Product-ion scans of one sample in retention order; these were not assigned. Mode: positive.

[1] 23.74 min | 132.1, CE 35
intense (over 30%): 85.8

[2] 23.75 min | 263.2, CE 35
intense (over 30%): 132.0, 134.0, 245.1
moderate (5 to 30%): 116.0, 129.7, 160.0, 180.0, 199.0, 200.9, 216.9, 219.1, 221.2, 226.8, 235.1, 246.0, 254.3
faint (up to 5%): 86.0, 101.8, 106.5, 119.0, 128.0, 149.0, 149.9, 163.8, 167.3, 173.3, 176.9, 179.1, 189.9, 207.4, 208.0, 216.1, 231.2, 234.2, 243.0, 263.1

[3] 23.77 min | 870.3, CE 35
intense (over 30%): 285.0, 322.7, 416.8, 456.8, 474.8, 606.7, 738.8
moderate (5 to 30%): 255.0, 272.5, 278.8, 284.4, 304.9, 325.0, 342.8, 363.0, 396.9, 401.1, 418.9, 454.6, 455.8, 473.5, 548.7, 586.1, 587.0, 588.4, 589.1, 607.4, 718.1, 737.2, 738.0
faint (up to 5%): 256.0, 287.0, 420.9, 436.7, 535.2, 685.2

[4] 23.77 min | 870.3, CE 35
intense (over 30%): 254.9, 284.9, 322.9, 324.9, 416.9, 454.9, 474.9, 607.6
moderate (5 to 30%): 286.0, 305.9, 323.9, 342.7, 343.9, 362.9, 363.9, 403.8, 418.1, 457.2, 458.2, 474.0, 475.7, 587.2, 589.5, 606.7, 693.3, 719.1, 739.2, 740.2
faint (up to 5%): 272.5, 283.7, 326.2, 701.2, 708.9, 851.8

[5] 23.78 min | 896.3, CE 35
intense (over 30%): 351.0, 482.7
moderate (5 to 30%): 265.0, 272.9, 305.1, 306.9, 308.7, 333.1, 350.2, 368.9, 396.8, 404.8, 438.8, 440.7, 446.1, 446.9, 482.0, 578.6, 614.5, 746.1, 764.1, 878.0
faint (up to 5%): 255.0, 264.4, 271.0, 289.3, 325.0, 360.9, 402.9, 421.1, 422.9, 428.8, 464.4, 465.0, 543.0, 560.8

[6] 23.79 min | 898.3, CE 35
intense (over 30%): 350.9, 352.0, 502.6, 634.8
moderate (5 to 30%): 264.8, 272.6, 284.8, 306.8, 308.9, 311.0, 327.0, 328.9, 386.8, 417.1, 429.3, 438.6, 442.5, 446.8, 447.7, 458.8, 464.8, 482.2, 482.9, 483.6, 485.2, 561.1, 579.7, 590.8, 614.0, 614.9, 615.7, 617.0, 747.2, 748.3, 765.9, 766.8

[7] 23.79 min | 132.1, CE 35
intense (over 30%): 85.9

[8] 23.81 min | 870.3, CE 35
intense (over 30%): 254.8, 284.8, 286.1, 325.0, 342.8, 416.9, 418.0, 456.9, 458.0, 474.7, 475.7, 606.7, 607.7, 717.5, 739.0
moderate (5 to 30%): 323.9, 326.1, 343.4, 344.1, 363.5, 380.2, 418.9, 454.6, 532.9, 551.0, 568.8, 612.6, 634.0, 674.3, 681.4, 687.4, 718.3, 719.3, 737.4, 759.3, 853.7

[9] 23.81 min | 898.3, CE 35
intense (over 30%): 350.8, 482.5, 502.7, 634.8
moderate (5 to 30%): 265.0, 284.8, 307.0, 308.0, 311.1, 326.7, 351.8, 404.9, 405.7, 416.8, 423.0, 429.0, 438.8, 439.7, 441.6, 446.7, 447.8, 459.0, 483.5, 590.8, 614.7, 615.7, 617.1, 746.1, 747.2, 766.7, 879.5
faint (up to 5%): 266.0, 272.3, 333.0, 484.5, 561.4

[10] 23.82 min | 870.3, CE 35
intense (over 30%): 285.1, 323.9, 324.9, 417.2, 458.5, 606.7, 607.8, 608.8
moderate (5 to 30%): 257.1, 265.2, 285.9, 286.9, 289.1, 308.9, 322.2, 322.9, 326.2, 327.0, 363.1, 416.1, 418.0, 418.9, 420.7, 438.8, 456.7, 475.9, 476.9, 532.9, 578.2, 586.3, 588.1, 589.5, 627.3, 689.4, 720.4, 743.5

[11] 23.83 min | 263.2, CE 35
intense (over 30%): 132.0, 245.1
moderate (5 to 30%): 86.0, 101.9, 133.9, 152.9, 160.0, 171.9, 202.1, 215.1, 217.1, 221.2, 228.1, 235.1, 246.0, 253.8, 254.5, 263.1
faint (up to 5%): 98.0, 113.6, 116.9, 122.9, 145.0, 154.9, 179.2, 180.0, 193.2, 199.3, 203.9, 204.7, 207.2, 220.1, 222.0, 233.1

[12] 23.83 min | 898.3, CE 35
intense (over 30%): 350.8, 351.8, 502.6, 503.5, 634.6, 635.9
moderate (5 to 30%): 274.1, 284.9, 306.4, 308.2, 309.2, 311.0, 326.8, 329.0, 353.2, 416.6, 425.1, 439.1, 442.0, 443.3, 446.6, 447.9, 459.0, 482.3, 483.1, 484.1, 485.2, 486.0, 578.4, 590.3, 600.5, 616.3, 617.9, 747.1, 749.2, 755.4

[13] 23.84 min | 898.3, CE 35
intense (over 30%): 350.8, 502.7, 634.7
moderate (5 to 30%): 284.9, 307.0, 311.0, 326.7, 351.8, 405.7, 416.6, 428.8, 439.8, 440.9, 441.8, 443.1, 446.5, 447.4, 458.7, 464.9, 482.5, 483.4, 484.5, 578.8, 580.2, 614.5, 615.6, 616.7, 693.7, 746.9, 747.6, 748.4, 764.7, 766.5, 879.0
faint (up to 5%): 305.1, 332.9

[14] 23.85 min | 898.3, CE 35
intense (over 30%): 351.0, 484.0, 503.0, 634.7, 635.8
moderate (5 to 30%): 264.7, 284.8, 285.7, 306.8, 307.8, 309.3, 311.0, 326.9, 329.8, 351.8, 386.3, 405.0, 406.6, 423.8, 438.8, 441.9, 447.1, 458.7, 459.9, 460.9, 480.8, 483.0, 562.8, 617.2, 746.3, 766.5, 767.2, 767.9, 832.6
faint (up to 5%): 397.0, 462.1

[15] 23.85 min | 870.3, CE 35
intense (over 30%): 284.5, 416.9, 456.8, 474.9, 475.7, 607.1, 608.8
moderate (5 to 30%): 255.0, 273.5, 279.1, 285.2, 286.0, 286.9, 323.0, 324.2, 325.0, 327.0, 370.1, 401.4, 403.2, 418.9, 437.1, 454.8, 458.2, 548.6, 550.1, 572.6, 591.0, 720.4, 740.7, 835.9, 854.5
faint (up to 5%): 345.0, 361.3, 406.4, 534.9

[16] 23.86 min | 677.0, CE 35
intense (over 30%): 658.1, 659.1
moderate (5 to 30%): 284.8, 501.3, 529.7, 544.6, 546.1, 548.2, 554.2, 613.5
faint (up to 5%): 218.3, 342.5, 373.3, 375.0, 387.2, 439.5, 488.4, 502.1, 503.0, 507.4, 515.1, 525.3, 526.1, 528.9, 530.9, 534.6, 539.2, 563.1, 572.2, 584.1, 641.1, 650.0

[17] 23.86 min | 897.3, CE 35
intense (over 30%): 350.9, 352.0
moderate (5 to 30%): 305.1, 306.9, 307.9, 309.0, 350.2, 396.8, 402.5, 403.3, 405.7, 422.9, 438.8, 440.0, 440.9, 446.2, 447.1, 456.4, 482.4, 483.2, 579.2, 580.0, 614.8, 615.7, 746.4, 747.4, 764.2, 765.1
faint (up to 5%): 265.0, 272.8, 404.8, 421.0, 430.1, 448.1, 561.9, 750.0

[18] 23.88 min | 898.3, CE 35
intense (over 30%): 350.8, 502.7, 503.8, 634.9, 636.0
moderate (5 to 30%): 254.8, 273.2, 284.9, 285.5, 306.9, 309.5, 311.3, 326.4, 328.4, 351.5, 352.1, 416.9, 441.1, 443.9, 446.3, 447.5, 448.9, 458.9, 459.6, 460.3, 462.4, 482.7, 483.5, 484.8, 486.0, 591.1, 616.4, 706.3, 767.4, 841.3, 881.0

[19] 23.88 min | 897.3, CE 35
intense (over 30%): 350.8, 351.7, 482.8, 483.7, 747.1
moderate (5 to 30%): 265.0, 265.9, 273.9, 304.8, 306.2, 307.1, 308.1, 405.2, 423.0, 430.0, 438.5, 439.5, 441.0, 446.9, 464.8, 481.9, 561.3, 578.6, 614.7, 615.6, 765.2, 779.2, 878.8
faint (up to 5%): 255.0, 369.1, 374.0, 402.9, 554.2, 596.6, 693.5, 746.1

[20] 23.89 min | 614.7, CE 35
intense (over 30%): 355.1, 356.1, 485.1
moderate (5 to 30%): 357.2, 484.1, 486.1, 550.1, 596.1, 597.2
faint (up to 5%): 411.1, 420.9, 483.1, 501.0, 516.2, 539.4, 551.1, 602.6

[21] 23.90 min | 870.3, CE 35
intense (over 30%): 285.0, 416.8, 417.9, 458.2, 476.0, 608.5
moderate (5 to 30%): 255.1, 261.0, 286.4, 302.8, 323.9, 419.0, 441.3, 457.3, 475.3, 476.9, 537.8, 544.0, 548.3, 552.8, 568.6, 619.2, 682.9, 741.0, 767.4, 785.5, 808.0, 853.7
faint (up to 5%): 273.1, 587.8, 828.3

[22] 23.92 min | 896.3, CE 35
intense (over 30%): 350.8, 351.9, 447.0, 615.9
moderate (5 to 30%): 264.8, 265.7, 273.1, 306.9, 307.8, 309.0, 310.3, 343.0, 346.2, 360.8, 361.8, 370.0, 404.0, 429.0, 439.0, 440.9, 446.3, 447.9, 481.8, 482.8, 483.7, 561.9, 578.4, 613.7, 614.7, 712.2, 746.3, 747.0, 747.7, 761.2, 878.8, 879.5

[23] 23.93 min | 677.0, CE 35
intense (over 30%): 658.0, 659.2
moderate (5 to 30%): 301.6, 306.6, 307.8, 361.9, 392.1, 397.1, 411.4, 428.4, 429.0, 462.3, 466.1, 481.3, 485.2, 494.1, 501.9, 502.8, 516.1, 531.2, 600.9, 624.5, 631.2, 641.0, 644.7, 660.6
faint (up to 5%): 244.2, 292.9, 410.7, 482.5, 500.9, 546.3, 572.7, 575.5, 602.3, 640.2

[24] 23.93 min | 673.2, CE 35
intense (over 30%): 456.4, 497.1, 539.3, 541.4, 543.8, 544.4, 558.3, 599.5, 655.1, 664.0
moderate (5 to 30%): 308.2, 310.0, 314.4, 327.1, 337.9, 341.2, 367.0, 388.0, 416.1, 429.1, 457.4, 465.1, 478.9, 482.6, 485.3, 491.8, 498.1, 515.9, 523.5, 525.3, 542.1, 559.2, 576.4, 629.1, 651.6, 656.0

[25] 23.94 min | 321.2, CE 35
intense (over 30%): 131.9, 189.9
moderate (5 to 30%): 172.0, 303.0
faint (up to 5%): 129.9, 291.1

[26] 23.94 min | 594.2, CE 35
intense (over 30%): 462.1, 462.9, 576.1
moderate (5 to 30%): 237.3, 264.8, 282.4, 283.0, 293.9, 300.0, 301.1, 325.0, 355.2, 374.1, 376.0, 391.0, 400.9, 412.9, 431.4, 432.4, 443.9, 445.1, 447.1, 487.2, 493.2, 495.4, 510.0, 530.2, 545.5, 558.4, 559.5, 580.0
faint (up to 5%): 197.4, 271.2, 465.1, 476.6, 550.1

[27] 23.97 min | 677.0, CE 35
intense (over 30%): 546.2, 640.9, 658.1, 659.1
moderate (5 to 30%): 258.0, 334.0, 349.9, 374.3, 404.2, 428.5, 429.4, 447.3, 461.6, 464.2, 481.5, 482.1, 485.4, 489.3, 491.5, 502.1, 513.9, 514.5, 516.2, 525.4, 545.2, 548.2, 555.3, 569.3, 571.9, 587.1, 588.4, 610.1, 621.5, 632.3, 657.2, 662.4

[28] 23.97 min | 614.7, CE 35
intense (over 30%): 355.1, 356.2, 485.2, 596.1
moderate (5 to 30%): 357.2, 468.2, 483.2, 484.2, 486.2, 500.0, 550.1, 570.7, 596.9, 597.5
faint (up to 5%): 235.1, 289.8, 306.1, 344.4, 366.0, 371.1, 411.4, 414.4, 435.3, 467.2, 481.8, 516.3, 534.7, 539.0, 540.1, 551.3, 554.1, 561.4

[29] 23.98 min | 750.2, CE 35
intense (over 30%): 410.1, 468.4, 514.1, 516.6, 559.4, 619.2, 620.0, 647.1, 662.3, 686.3, 732.0, 735.3
moderate (5 to 30%): 243.3, 342.1, 357.0, 397.9, 419.9, 442.5, 456.4, 470.2, 487.5, 564.5, 567.2, 573.0, 584.6, 603.1, 613.2, 648.1, 652.2, 661.2, 674.6

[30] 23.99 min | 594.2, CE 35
intense (over 30%): 263.0, 300.9, 311.1, 375.8, 430.3, 443.3, 445.1, 462.7, 465.1, 479.3, 494.2, 535.9, 567.7, 576.1, 585.7
moderate (5 to 30%): 204.0, 294.4, 334.3, 380.7, 391.3, 402.1, 407.0, 408.2, 431.1, 446.4, 460.3, 496.5, 506.0, 523.8, 530.3, 536.9, 550.5, 556.7, 564.4, 568.7, 583.6

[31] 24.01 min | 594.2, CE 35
intense (over 30%): 301.0, 445.1, 463.0, 576.3
moderate (5 to 30%): 241.1, 261.3, 282.6, 294.3, 326.3, 344.6, 346.3, 376.2, 406.9, 419.1, 433.3, 447.2, 448.3, 479.1, 485.8, 496.4, 511.8, 521.9, 528.5, 529.6, 532.2, 535.8, 545.8, 548.2, 549.4, 573.5, 577.3, 586.7
faint (up to 5%): 347.1, 394.9, 461.3, 579.3

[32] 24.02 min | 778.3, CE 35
intense (over 30%): 255.1, 306.9, 365.0, 628.3, 760.0
moderate (5 to 30%): 228.2, 229.0, 246.8, 259.2, 264.8, 269.2, 287.1, 306.0, 347.1, 385.3, 404.3, 438.9, 442.9, 487.1, 495.5, 496.4, 614.2, 627.6, 629.0, 646.7, 680.4, 703.5, 732.4, 742.5
faint (up to 5%): 304.6, 384.6, 441.8, 455.7, 626.1, 718.0, 734.4

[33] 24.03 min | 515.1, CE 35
intense (over 30%): 386.1
moderate (5 to 30%): 440.1
faint (up to 5%): 293.1

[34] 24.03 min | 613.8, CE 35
intense (over 30%): 355.2, 484.2
moderate (5 to 30%): 356.2, 483.6, 485.2, 595.1
faint (up to 5%): 466.1, 538.2, 596.2

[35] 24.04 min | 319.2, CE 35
intense (over 30%): 132.0
faint (up to 5%): 148.0, 187.8, 273.1, 275.2, 300.5, 301.1

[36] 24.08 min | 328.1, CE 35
intense (over 30%): 165.9

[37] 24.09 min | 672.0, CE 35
intense (over 30%): 344.3, 481.2, 523.0, 540.3, 582.5, 653.3
moderate (5 to 30%): 250.3, 275.0, 307.2, 320.1, 326.5, 331.3, 363.8, 409.3, 426.8, 427.5, 428.2, 429.2, 430.9, 442.2, 459.2, 468.1, 482.4, 491.2, 509.1, 514.1, 539.4, 555.3, 556.1, 557.5, 593.2, 607.2, 618.9, 627.5, 629.9, 636.4

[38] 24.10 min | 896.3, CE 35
intense (over 30%): 306.7, 350.9, 351.9, 352.9, 446.8, 459.3, 482.3, 616.2, 624.6, 880.2
moderate (5 to 30%): 248.1, 254.9, 265.2, 275.2, 308.2, 309.1, 309.7, 311.1, 326.9, 334.9, 438.7, 442.3, 447.9, 467.0, 482.9, 485.0, 502.9, 539.3, 597.5, 617.1, 669.3, 711.7, 717.2, 767.3, 879.3, 881.2

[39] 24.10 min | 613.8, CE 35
intense (over 30%): 355.1, 484.2
moderate (5 to 30%): 485.2, 595.2, 596.2
faint (up to 5%): 356.1, 409.2, 466.2, 467.2, 538.2, 550.3

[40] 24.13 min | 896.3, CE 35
intense (over 30%): 306.9, 351.0, 428.9, 438.8, 446.8, 482.2, 614.5, 746.3
moderate (5 to 30%): 255.0, 264.8, 309.0, 350.4, 368.7, 396.9, 402.6, 419.7, 420.8, 423.0, 438.2, 440.8, 445.5, 464.9, 483.0, 534.9, 535.8, 560.8, 578.5, 579.2, 596.6, 615.2, 684.1, 689.0, 710.7, 728.4, 750.4, 878.1

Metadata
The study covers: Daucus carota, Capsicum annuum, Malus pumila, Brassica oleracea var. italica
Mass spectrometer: LTQ-FT (Thermo Fisher Scientific)
This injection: organism: Brassica oleracea var. italica; tissue: stalk and floret; isolate: KDRI2022_SE62_KP002
Study: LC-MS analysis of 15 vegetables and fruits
